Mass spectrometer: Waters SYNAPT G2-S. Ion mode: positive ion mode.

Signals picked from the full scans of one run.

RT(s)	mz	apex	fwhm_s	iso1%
1102	387.241	2.1e2	1	-
1102	332.324	2.4e2	1	-
1102	143.077	3.1e2	2	-
1102	559.340	2.9e2	5	-
1103	325.206	2.2e2	1	-
1103	198.157	2.3e2	2	-
1103	154.974	2.9e2	4	-
1104	171.146	2.1e2	3	-
1104	295.218	2.3e2	2	-
1104	121.095	3.4e2	2	-
1104	371.230	2.2e2	2	-
1106	331.206	3.0e2	7	-
1106	295.219	2.3e2	3	-
1106	325.210	2.2e2	2	-
1106	329.247	3.2e2	2	-
1107	446.259	2.9e2	5	-
1107	503.416	2.6e2	1	-
1107	157.971	3.2e2	1	-
1107	491.264	2.6e2	3	-
1107	143.076	3.8e2	3	-
1108	765.348	2.6e2	1	-
1108	124.022	3.5e2	6	-
1108	59.060	2.4e2	3	-
1109	343.225	2.5e2	1	-
1109	117.136	2.2e2	2	-
1109	343.221	3.7e2	5	-
1109	361.359	3.3e2	3	-
1110	158.010	3.3e2	2	-
1110	121.095	2.8e2	3	-
1110	291.134	3.2e2	2	-
1111	104.069	4.0e2	5	-
1111	514.283	2.0e2	2	-
1113	121.095	2.8e2	3	-
1114	142.032	3.4e2	4	-
1114	327.227	2.0e2	5	-
1115	447.249	2.9e2	3	-
1115	143.017	2.7e2	1	-
1115	828.215	2.4e2	1	-
1115	361.358	2.3e2	4	-
1116	143.077	2.8e2	5	-
1116	158.008	2.5e2	1	-
1117	415.257	3.7e2	2	25
1117	143.076	2.3e2	3	-
1117	185.161	4.0e2	3	-
1117	325.208	2.4e2	1	-
1117	332.321	2.1e2	1	-
1117	329.310	2.1e2	2	-
1118	828.215	2.2e2	2	-
1118	446.258	2.4e2	2	-
1118	386.741	4.3e2	2	-
1118	447.244	3.8e2	3	-
1118	447.234	2.0e2	2	-
1119	387.242	3.1e2	3	-
1120	139.999	3.4e2	3	-
1121	447.245	4.0e2	4	-
1121	393.315	2.5e2	1	-
1122	386.743	3.5e2	1	-
1122	273.250	3.4e2	2	-
1122	309.246	2.8e2	2	-
1122	331.205	2.5e2	1	-
1122	295.219	2.5e2	4	-
1122	158.010	2.4e2	6	-
1123	331.708	2.5e2	1	-
1123	415.254	2.6e2	3	28
1124	491.275	2.7e2	1	-
1124	104.990	2.0e2	1	-
1124	332.324	2.6e2	1	-
1124	256.222	2.2e2	2	-
1125	343.225	2.9e2	1	-
1125	447.250	2.5e2	1	-
1125	124.022	3.7e2	5	-
1125	446.260	3.2e2	3	-
1125	325.204	2.2e2	5	-
1126	386.743	3.3e2	3	-
1126	157.131	2.0e2	3	-
1128	295.218	2.2e2	4	-
1128	447.241	3.7e2	5	-
1128	154.974	2.1e2	6	-
1128	280.231	2.9e2	2	-
1129	787.211	2.7e2	4	-
1129	139.121	2.3e2	9	-
1129	786.223	3.0e2	2	-
1129	331.205	3.7e2	1	-
1129	343.220	3.2e2	2	-
1129	999.042	3.0e2	1	-
1130	280.233	3.8e2	5	-
1130	143.016	3.3e2	3	-
1130	447.246	3.1e2	3	-
1130	1003.822	2.0e2	2	-
1130	329.248	3.1e2	2	-
1131	124.022	4.0e2	3	-
1131	157.972	2.3e2	2	-
1131	386.742	3.0e2	3	-
1131	142.032	3.0e2	1	-
1132	331.208	2.6e2	3	-
1132	377.172	2.4e2	1	-
1132	491.260	2.1e2	1	-
1132	828.494	2.9e2	3	-
1132	332.325	2.1e2	6	-
1133	149.021	2.3e2	8	-
1133	361.360	2.9e2	4	-
1133	387.240	2.5e2	1	-
1133	104.069	2.9e2	2	-
1133	485.188	2.8e2	4	-
1134	331.205	2.2e2	2	-
1134	291.134	3.8e2	3	-
1134	192.155	2.1e2	1	-
1134	446.254	2.1e2	1	-
1134	480.234	3.6e2	3	42
1134	325.207	2.8e2	3	-
1134	940.262	2.6e2	2	-
1135	158.995	4.3e2	1	-
1135	171.146	2.1e2	3	-
1135	143.015	3.5e2	1	-
1135	522.262	2.6e2	2	-
1135	59.060	2.6e2	4	-
1135	124.022	3.7e2	2	-
1135	142.033	2.3e2	2	-
1136	962.671	2.6e2	2	-
1136	129.101	3.7e2	1	-
1136	325.211	2.4e2	3	-
1137	335.118	2.2e2	1	-
1137	361.358	3.1e2	2	-
1138	331.208	3.2e2	3	-
1138	387.238	2.2e2	3	49
1138	446.258	2.4e2	11	-
1139	124.022	3.0e2	4	-
1142	202.189	2.5e2	3	-
1142	139.999	4.3e2	5	-
1143	279.087	3.1e2	2	-
1143	157.972	2.8e2	5	-
1143	325.209	3.1e2	2	-
1143	139.119	2.4e2	4	-
1143	332.325	2.2e2	3	-
1143	149.021	2.6e2	2	-
1144	344.226	2.2e2	1	-
1144	171.145	2.0e2	3	-
1144	387.243	3.2e2	2	-
1144	361.362	2.8e2	2	-
1144	254.692	2.4e2	2	-
1145	279.089	2.2e2	2	-
1145	59.060	3.1e2	4	-
1145	129.100	2.9e2	1	-
1146	125.105	2.2e2	2	-
1146	386.736	4.1e2	1	-
1146	342.714	2.1e2	2	-
1147	149.020	2.3e2	5	-
1148	285.332	4.0e2	2	-
1149	361.357	3.2e2	1	-
1149	330.249	2.5e2	1	-
1149	387.241	3.4e2	1	-
1149	491.271	3.2e2	3	-
1149	129.100	2.8e2	2	-
1149	185.160	2.4e2	1	-
1149	104.069	2.2e2	3	-
1150	291.131	3.1e2	2	-
1150	295.220	2.0e2	3	-
1151	139.999	4.1e2	6	-
1151	337.349	2.4e2	2	-
1151	492.270	2.1e2	1	-
1153	327.229	2.3e2	1	-
1153	291.129	3.1e2	2	-
1155	558.408	2.4e2	4	-
1155	129.100	2.6e2	3	-
1155	325.212	2.1e2	1	-
1156	157.972	2.3e2	1	-
1156	343.223	4.1e2	1	-
1156	290.881	2.1e2	2	-
1156	291.132	3.1e2	2	-
1157	153.136	2.2e2	1	-
1157	369.235	2.3e2	2	-
1157	295.218	2.1e2	5	-
1157	332.325	3.0e2	3	-
1158	125.023	2.2e2	2	-
1158	101.007	2.2e2	3	-
1158	386.743	2.5e2	3	-
1159	337.350	2.0e2	2	-
1159	330.248	2.0e2	4	-
1159	343.222	3.5e2	4	-
1159	225.191	2.4e2	2	-
1160	325.207	3.3e2	4	-
1160	154.975	2.2e2	1	-
1161	59.060	4.1e2	8	-
1161	225.193	3.3e2	1	-
1161	143.016	2.8e2	7	-
1163	337.352	2.3e2	4	-
1164	343.225	3.4e2	2	-
1164	387.241	3.3e2	1	-
1164	181.165	2.6e2	1	-
1164	343.218	2.4e2	1	-
1164	124.022	4.0e2	1	-
1164	332.325	3.1e2	3	-
1165	154.975	2.1e2	3	-
1165	447.248	2.8e2	2	-
1166	171.146	3.4e2	1	-
1166	286.333	2.4e2	3	-
1167	157.971	2.4e2	4	-
1168	387.240	3.1e2	4	-
1168	295.219	3.8e2	3	-
1168	240.202	3.7e2	4	-
1169	345.237	2.6e2	4	-
1169	317.726	3.0e2	1	-
1169	332.322	3.9e2	4	-
1170	361.354	2.7e2	3	-
1171	129.100	2.9e2	5	-
1171	291.131	3.1e2	4	-
1171	124.022	3.8e2	2	-
1171	199.177	2.2e2	3	-
1172	171.145	2.6e2	4	-
1172	387.244	4.1e2	2	-
1173	491.266	3.8e2	2	-
1173	332.324	3.2e2	2	-
1173	325.214	2.1e2	5	-
1173	124.023	3.2e2	2	-
1173	420.753	2.1e2	4	-
1174	330.246	2.5e2	3	-
1174	503.414	3.8e2	2	-
1175	343.219	2.7e2	2	-
1175	262.974	2.2e2	1	-
1175	514.285	2.2e2	4	-
1175	142.032	3.1e2	2	-
1175	330.249	2.1e2	1	-
1176	337.281	2.7e2	2	-
1176	343.224	3.0e2	2	-
1176	331.207	2.6e2	3	-
1176	124.022	3.0e2	3	-
1176	369.233	2.2e2	2	-
1177	143.016	2.8e2	2	-
1178	329.310	3.7e2	2	-
1178	142.033	2.3e2	4	-
1179	343.291	3.7e2	2	-
1179	398.248	2.2e2	5	-
1179	167.153	2.1e2	1	-
1179	129.100	3.0e2	4	-
1180	337.348	2.4e2	3	-
1180	491.266	3.8e2	2	-
1180	446.259	3.2e2	11	-
1180	157.971	2.0e2	7	-
1182	104.068	2.4e2	2	-
1182	142.031	2.2e2	3	-
1183	139.121	3.7e2	1	-
1183	325.205	3.0e2	2	-
1184	343.220	3.4e2	6	-
1184	503.415	2.1e2	3	-
1184	343.289	3.6e2	4	-
1184	59.060	4.2e2	1	-
1184	387.242	3.8e2	1	-
1184	290.882	3.0e2	2	37
1185	291.132	4.2e2	3	-
1185	332.325	2.8e2	3	-
1185	492.266	2.3e2	2	-
1185	286.332	2.8e2	1	-
1185	325.210	2.5e2	1	-
1185	337.352	2.1e2	2	-
1186	291.129	2.7e2	4	-
1186	343.224	3.1e2	1	-
1186	240.230	2.9e2	3	-
1186	330.243	3.4e2	1	-
1186	139.121	2.6e2	2	-
1186	192.155	2.4e2	2	-
1186	104.990	2.3e2	4	-
1186	124.023	3.3e2	1	-
1186	447.246	2.9e2	1	-
1187	491.262	2.3e2	3	-
1187	387.238	2.5e2	2	-
1188	124.022	2.9e2	3	-
1188	387.245	2.3e2	1	-
1188	330.245	2.8e2	1	-
1188	398.248	3.6e2	1	-
1189	325.211	3.1e2	3	-
1189	514.284	2.3e2	3	-
1189	343.220	2.2e2	2	-
1189	59.060	3.9e2	2	-
1189	503.310	2.5e2	3	-
1189	491.269	3.8e2	4	-
1189	291.127	2.4e2	2	-
1189	337.350	2.9e2	8	-
1190	171.108	2.6e2	6	-
1190	192.155	2.6e2	1	-
1190	143.016	2.3e2	1	-
1190	142.033	2.5e2	5	-
1191	358.117	4.3e2	2	-
1191	306.222	2.4e2	1	-
1192	143.017	2.3e2	2	-
1192	346.305	2.2e2	2	-
1192	157.974	2.2e2	2	-
1193	386.736	3.5e2	2	-
1193	314.875	2.1e2	4	-
1193	124.022	3.6e2	2	-
1194	398.246	2.7e2	5	58
1194	359.116	3.2e2	5	-
1196	503.414	2.4e2	6	-
1196	142.032	2.5e2	1	-
1196	279.087	2.1e2	5	-
1197	446.259	3.0e2	2	-
1197	171.110	2.4e2	7	-
1197	268.257	2.1e2	7	-
1198	325.206	3.7e2	2	25
1199	369.233	2.2e2	1	-
1199	290.884	3.6e2	3	46
1199	167.152	2.7e2	1	-
1200	503.409	2.2e2	3	-
1200	158.010	4.3e2	12	-
1200	571.223	2.4e2	2	-
1200	491.272	3.0e2	2	-
1200	369.238	2.1e2	2	-
1200	143.017	2.5e2	3	-
1200	337.352	3.0e2	3	-
1200	387.240	2.8e2	3	-
1201	549.246	2.5e2	3	-
1201	549.241	2.6e2	2	-
1201	171.146	3.1e2	5	-
1201	398.247	2.4e2	3	-
1201	317.723	2.1e2	2	-
1202	129.100	3.1e2	3	-
1202	104.991	2.2e2	3	-
1202	332.324	3.8e2	11	-
1202	139.121	3.4e2	2	-
1202	154.974	3.0e2	2	-
1202	198.156	3.0e2	3	-
1203	329.312	3.2e2	2	-
1203	331.207	2.6e2	1	-
1203	295.218	3.0e2	2	-
1203	343.223	3.4e2	2	-
1203	327.230	2.3e2	2	-
1203	290.884	3.8e2	1	-
1203	329.308	3.7e2	2	-
1204	331.206	4.0e2	1	-
1204	491.268	2.6e2	2	-
1204	142.032	2.2e2	5	-
1204	503.310	2.7e2	4	-
1204	279.089	2.2e2	1	-
1205	286.331	2.2e2	2	-
1205	446.257	3.2e2	5	-
1206	124.022	3.7e2	2	-
1207	343.220	3.0e2	2	-
1207	503.413	2.6e2	1	-
1207	325.215	2.1e2	2	-
1207	325.208	4.1e2	6	-
1207	330.243	2.4e2	5	-
1207	291.215	2.3e2	3	-
1207	325.204	3.0e2	1	-
1209	491.265	3.1e2	6	-
1209	331.204	2.1e2	4	-
1210	256.959	2.6e2	5	-
1210	240.224	2.3e2	3	-
1211	167.151	2.1e2	1	-
1211	171.110	2.7e2	1	-
1212	198.156	2.1e2	2	-
1213	332.327	2.8e2	3	-
1214	329.310	3.2e2	2	-
1214	330.245	2.2e2	3	-
1214	332.324	3.6e2	5	-
1215	503.308	2.9e2	3	39
1215	139.120	2.6e2	1	-
1215	279.087	2.0e2	1	-
1215	331.208	2.6e2	2	-
1215	286.331	2.3e2	2	-
1216	322.184	2.4e2	9	-
1216	446.257	3.1e2	4	-
1216	139.121	2.6e2	1	-
1216	330.243	2.3e2	2	-
1217	290.880	2.4e2	4	-
1217	343.225	2.4e2	3	-
1218	171.146	3.3e2	1	-
1219	329.310	2.6e2	4	-
1219	295.221	2.2e2	2	-
1219	198.157	2.2e2	3	-
1220	343.221	2.6e2	10	-
1220	290.882	2.8e2	8	-
1220	59.060	3.9e2	4	-
1221	332.327	3.4e2	5	-
1225	315.993	4.1e2	3	-
1225	387.241	2.5e2	4	58
1225	337.347	3.3e2	5	-
1225	447.250	2.8e2	5	-
1225	308.704	2.7e2	4	-
1225	342.715	2.4e2	7	-
1226	372.937	3.5e2	3	-
1226	325.210	2.8e2	5	-
1226	262.980	2.4e2	2	-
1226	258.968	2.2e2	2	-
1226	305.031	2.2e2	8	-
1226	503.309	2.1e2	7	-
1226	503.416	3.6e2	5	-
1226	298.969	2.0e2	7	-
1226	574.918	2.4e2	1	-
1227	162.986	4.0e2	3	-
1227	732.896	2.4e2	1	-
1228	505.259	2.2e2	6	-
1228	543.909	2.2e2	2	-
1228	160.990	2.1e2	5	-
1228	574.910	3.3e2	1	-
1228	116.984	2.5e2	13	-
1228	255.976	2.1e2	5	-
1228	423.191	2.4e2	4	-
1228	530.919	2.2e2	5	-
1228	416.925	2.2e2	3	-
1228	477.252	2.1e2	6	-
1228	420.754	2.1e2	2	-
